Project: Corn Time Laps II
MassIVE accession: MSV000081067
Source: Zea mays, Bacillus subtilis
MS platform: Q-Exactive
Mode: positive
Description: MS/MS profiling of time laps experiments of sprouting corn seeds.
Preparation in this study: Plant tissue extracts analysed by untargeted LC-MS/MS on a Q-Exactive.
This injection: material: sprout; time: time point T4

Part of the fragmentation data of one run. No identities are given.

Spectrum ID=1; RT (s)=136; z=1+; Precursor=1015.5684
mass	INTENSITY
155.1177	13
161.0233	3
212.1759	4
214.1904	3
229.2016	5
251.0688	4
265.0863	10
281.0799	3
493.2807	100
523.2909	57

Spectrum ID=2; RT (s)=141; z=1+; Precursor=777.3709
mass	INTENSITY
123.0441	4
138.0547	4
147.0441	17
166.0499	100
167.0534	31
168.0549	11
194.0446	17
195.0485	8
204.1019	5
777.3704	12

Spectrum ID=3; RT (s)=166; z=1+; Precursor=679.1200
mass	INTENSITY
385.0233	65
389.0185	30
395.0082	17
403.0341	100
413.0176	49
421.0428	19
431.0291	39
441.0533	7
469.0434	28
487.0539	71

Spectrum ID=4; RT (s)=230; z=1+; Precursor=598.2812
mass	INTENSITY
99.0555	22
145.0614	23
171.1320	6
229.0280	14
327.2820	6
336.1513	10
376.1962	8
382.1566	59
451.2246	100
523.2421	13

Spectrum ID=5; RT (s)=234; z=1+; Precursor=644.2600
mass	INTENSITY
189.0249	26
225.0251	8
254.9025	7
300.0549	10
301.0411	29
318.0662	11
349.4226	6
371.1643	7
515.2148	34
644.2582	100

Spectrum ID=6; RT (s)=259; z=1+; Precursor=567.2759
mass	INTENSITY
83.0284	4
124.9994	7
184.0735	88
185.0764	22
272.2461	4
363.1695	5
469.2022	7
549.2673	29
567.2784	100

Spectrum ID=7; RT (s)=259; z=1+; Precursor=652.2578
mass	INTENSITY
201.0188	11
211.0399	10
255.0276	11
312.0497	100
328.1001	40
330.0614	23
379.1611	18
523.2120	21
577.2285	11
652.2573	98

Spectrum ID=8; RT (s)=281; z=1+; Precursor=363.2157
mass	INTENSITY
90.9767	17
149.0238	3
158.9643	11
293.1364	2
359.3647	2
363.2145	100

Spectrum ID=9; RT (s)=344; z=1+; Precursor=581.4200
mass	INTENSITY
223.1445	90
251.1389	25
269.1496	29
279.2062	32
325.2121	94
367.2223	24
381.2770	27
409.2693	65
437.3366	30
521.3950	100

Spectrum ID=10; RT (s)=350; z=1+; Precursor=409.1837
mass	INTENSITY
89.0420	4
116.0529	75
172.1155	100
204.0876	22

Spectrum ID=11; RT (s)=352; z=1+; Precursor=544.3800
mass	INTENSITY
119.1561	6
121.0649	7
137.0598	32
165.0545	29
183.0654	100
225.0766	9
243.0865	7
358.4397	8
460.7045	7
527.3624	7

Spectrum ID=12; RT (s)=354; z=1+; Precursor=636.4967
mass	INTENSITY
87.0441	19
176.1437	5
205.1698	6
216.1755	6
262.1798	20
271.1804	7
289.1897	50
290.1747	8
317.1859	69
335.1969	100

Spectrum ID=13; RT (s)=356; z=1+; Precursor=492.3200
mass	INTENSITY
251.0467	51
307.1087	61
363.1723	100
419.2349	36
475.2972	13

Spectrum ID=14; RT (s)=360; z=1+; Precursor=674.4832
mass	INTENSITY
149.0967	4
193.0859	36
211.0961	6
221.0807	31
239.0915	100
257.1020	63
294.1321	7
313.1636	21
369.2265	5
425.2930	4

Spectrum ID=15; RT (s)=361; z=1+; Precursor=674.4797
mass	INTENSITY
193.0857	22
211.0966	4
221.0812	14
226.0249	4
239.0912	100
257.1017	33
313.1627	7
335.2171	8
391.2848	4
421.2591	5

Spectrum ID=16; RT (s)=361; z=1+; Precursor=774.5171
mass	INTENSITY
184.0731	8
242.1542	10
270.1472	8
288.1583	9
290.9986	6
297.1335	10
334.1653	9
368.1616	6
714.4953	13
774.5120	100

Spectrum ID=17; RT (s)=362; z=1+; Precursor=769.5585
mass	INTENSITY
195.0031	15
242.1539	26
260.1645	18
270.1478	20
288.1588	43
306.1698	32
316.1535	26
334.1649	90
352.1755	100
408.2386	34

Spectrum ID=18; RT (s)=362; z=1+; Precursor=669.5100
mass	INTENSITY
202.1217	4
208.1339	33
248.1280	14
250.1435	74
276.1220	17
294.1334	100
306.2050	6
312.1443	31
350.1945	19
368.2072	6

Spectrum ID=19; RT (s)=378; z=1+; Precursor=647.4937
mass	INTENSITY
313.2708	2
335.2191	18
367.1112	7
391.2469	16
423.1717	10
479.2358	16
535.2969	19
568.6943	1
591.3588	16
647.4958	100

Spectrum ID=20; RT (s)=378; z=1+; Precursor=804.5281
mass	INTENSITY
86.0966	4
146.9820	15
621.4862	11
736.5333	100
745.4788	8

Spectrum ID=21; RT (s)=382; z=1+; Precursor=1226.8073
mass	INTENSITY
203.1071	15
219.1746	13
259.1692	100

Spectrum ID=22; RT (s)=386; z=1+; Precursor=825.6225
mass	INTENSITY
242.1534	18
243.1377	6
260.1640	15
261.1513	5
270.1486	27
288.1583	43
306.1693	33
316.1544	8
334.1641	100
352.1752	93

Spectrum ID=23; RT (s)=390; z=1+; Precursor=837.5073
mass	INTENSITY
88.9973	2
104.9923	10
116.9925	7
118.9710	2
160.9821	8
279.0439	9
325.2104	20
539.2624	3
557.2698	47
837.5089	100

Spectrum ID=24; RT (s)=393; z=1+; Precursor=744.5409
mass	INTENSITY
216.1386	5
244.1331	4
253.1057	4
262.1453	3
308.1451	7
460.2681	5
572.3900	14
632.4031	3
684.5168	15
744.5392	100

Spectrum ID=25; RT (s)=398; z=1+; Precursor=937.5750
mass	INTENSITY
85.0286	9
148.0216	7
521.3066	24
617.5206	7
681.3461	10
789.1056	6
801.5518	100
937.5877	65

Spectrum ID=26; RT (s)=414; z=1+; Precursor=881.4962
mass	INTENSITY
81.9233	4
104.9916	5
160.9818	7
279.0439	4
472.3275	4
484.8171	4
533.2676	20
557.2698	30
576.6274	4
813.5107	100

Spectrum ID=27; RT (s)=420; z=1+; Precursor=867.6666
mass	INTENSITY
270.1496	11
272.1640	22
288.1591	26
316.1548	40
334.1645	29
344.1509	14
362.1595	100
380.1703	99
436.2335	22
731.4567	37

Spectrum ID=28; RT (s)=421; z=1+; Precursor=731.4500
mass	INTENSITY
124.9382	18
156.9637	100
196.9957	29
258.1313	20
301.2107	22
339.8498	19
475.2200	95
536.2782	23
602.5192	82
721.3954	20

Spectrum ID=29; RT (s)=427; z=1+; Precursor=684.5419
mass	INTENSITY
115.0393	4
125.0229	4
149.0598	60
177.0548	21
193.0489	10
221.0448	35
239.0549	100
257.0664	10
295.1176	16
313.1287	10

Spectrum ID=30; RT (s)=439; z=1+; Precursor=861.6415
mass	INTENSITY
95.0855	3
426.7179	3
521.3086	25
581.4034	12
754.6390	3
793.4606	5
793.5990	100
846.5712	3
861.6438	99

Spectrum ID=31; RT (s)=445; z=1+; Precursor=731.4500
mass	INTENSITY
81.0702	27
156.9639	100
175.1500	22
301.2104	29
421.3924	27
451.2193	29
453.2358	31
475.2174	41
602.5222	31
691.8459	27

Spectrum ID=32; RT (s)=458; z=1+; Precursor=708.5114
mass	INTENSITY
383.1405	24
384.1442	20
439.2037	33
440.2066	45
495.2658	49
496.2695	100
551.3284	18
552.3322	58
608.3951	69
664.4579	60

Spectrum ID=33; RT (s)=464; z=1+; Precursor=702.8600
mass	INTENSITY
80.9480	3
90.9765	39
158.9643	47
216.9231	4
226.9516	100
294.9373	7
362.9270	22
430.9153	3
